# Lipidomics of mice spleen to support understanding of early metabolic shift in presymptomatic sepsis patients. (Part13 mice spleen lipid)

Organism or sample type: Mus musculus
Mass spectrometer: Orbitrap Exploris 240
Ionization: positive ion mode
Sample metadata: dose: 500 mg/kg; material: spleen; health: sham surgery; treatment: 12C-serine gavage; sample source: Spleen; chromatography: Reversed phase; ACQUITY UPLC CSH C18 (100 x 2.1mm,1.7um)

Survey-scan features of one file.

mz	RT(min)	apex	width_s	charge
1100.305	14.37	6.7e5	5	-
1374.366	14.37	5.4e5	3	-
1232.376	14.37	3.8e5	4	-
1476.242	14.38	2.2e6	36	1
686.585	14.38	2.2e6	4	1
1370.270	14.38	1.1e6	10	-
1101.304	14.38	8.1e5	5	1
1318.230	14.38	6.5e5	3	-
1444.380	14.38	4.2e5	3	-
1142.259	14.38	3.8e5	5	-
1280.372	14.39	7.5e5	4	1
948.306	14.39	5.8e5	3	1
834.679	14.40	3.8e6	4	1
622.614	14.40	3.6e6	4	1
644.596	14.40	2.7e6	4	1
1178.210	14.40	2.2e6	4	1
1176.210	14.40	1.8e6	4	1
1232.275	14.40	1.7e6	4	1
604.603	14.40	1.4e6	4	1
695.702	14.40	1.2e6	4	1
1306.399	14.40	1.0e6	6	1
966.317	14.40	6.8e5	5	1
1423.274	14.40	5.6e5	6	-
1099.215	14.40	4.8e5	5	-
812.697	14.41	5.4e6	4	1
1354.253	14.41	1.4e6	8	1
1333.224	14.41	1.2e6	14	1
990.406	14.41	7.4e5	3	1
656.582	14.41	5.4e5	4	-
1274.253	14.41	5.2e5	12	-
1284.275	14.41	4.8e5	3	-
1401.242	14.41	4.5e5	6	1
1347.155	14.41	4.0e5	3	1
1249.333	14.43	7.6e5	6	1
1477.341	14.43	5.1e5	7	-
388.254	14.43	4.2e5	17	-
1262.355	14.44	4.8e6	3	1
1417.387	14.44	8.8e5	5	-
1257.436	14.44	8.2e5	3	-
1236.324	14.44	6.0e5	3	1
1371.557	14.45	3.1e6	4	-
355.070	14.45	2.7e6	3	-
1334.349	14.45	2.6e6	4	1
1395.399	14.45	1.9e6	4	-
1371.664	14.45	1.8e6	3	2
268.979	14.45	1.5e6	4	-
1333.346	14.45	1.4e6	4	-
1369.725	14.45	1.1e6	3	-
342.354	14.45	9.7e5	3	-
818.263	14.45	8.9e5	3	1
342.339	14.45	7.4e5	5	-
308.026	14.45	6.4e5	3	-
415.036	14.45	5.8e5	3	-
438.379	14.45	5.3e5	13	-
468.389	14.45	4.7e5	8	-
1389.308	14.46	5.5e6	4	1
1368.165	14.46	5.2e6	5	-
1368.604	14.46	4.3e6	4	-
1355.360	14.46	3.2e6	4	-
359.028	14.46	2.8e6	4	-
1409.409	14.46	2.6e6	5	-
1369.103	14.46	2.6e6	4	2
1369.667	14.46	2.5e6	4	-
1373.159	14.46	2.4e6	3	-
1354.358	14.46	2.3e6	4	-
1371.099	14.46	2.2e6	3	2
299.062	14.46	2.1e6	4	-
1373.600	14.46	2.0e6	4	-
1373.202	14.46	2.0e6	3	-
203.086	14.46	1.8e6	5	-
1353.360	14.46	1.6e6	4	-
285.010	14.46	1.4e6	4	-
1126.390	14.46	1.2e6	4	1
1112.342	14.46	1.1e6	4	1
342.103	14.46	1.0e6	4	-
1371.723	14.46	1.0e6	3	-
342.603	14.46	9.7e5	4	2
342.720	14.46	9.4e5	3	-
429.089	14.46	9.4e5	3	-
1421.391	14.46	9.0e5	3	-
342.470	14.46	8.1e5	3	-
342.852	14.46	7.9e5	3	-
342.589	14.46	7.5e5	4	2
1438.459	14.46	7.2e5	3	1
1010.165	14.46	7.1e5	3	-
565.566	14.46	6.3e5	16	-
778.232	14.46	5.9e5	19	-
1462.211	14.46	5.2e5	8	-
852.250	14.46	5.0e5	8	-
1085.307	14.46	5.0e5	6	-
1394.402	14.47	1.3e6	3	-
776.232	14.47	8.2e5	9	-
225.043	14.47	7.8e5	4	-
1099.359	14.47	7.5e5	3	-
1382.393	14.47	6.2e5	4	1
1460.315	14.47	5.0e5	19	-
1419.378	14.47	4.8e5	5	1
1084.301	14.47	4.5e5	7	-
950.286	14.48	1.1e6	4	1
1100.213	14.50	1.2e6	8	1
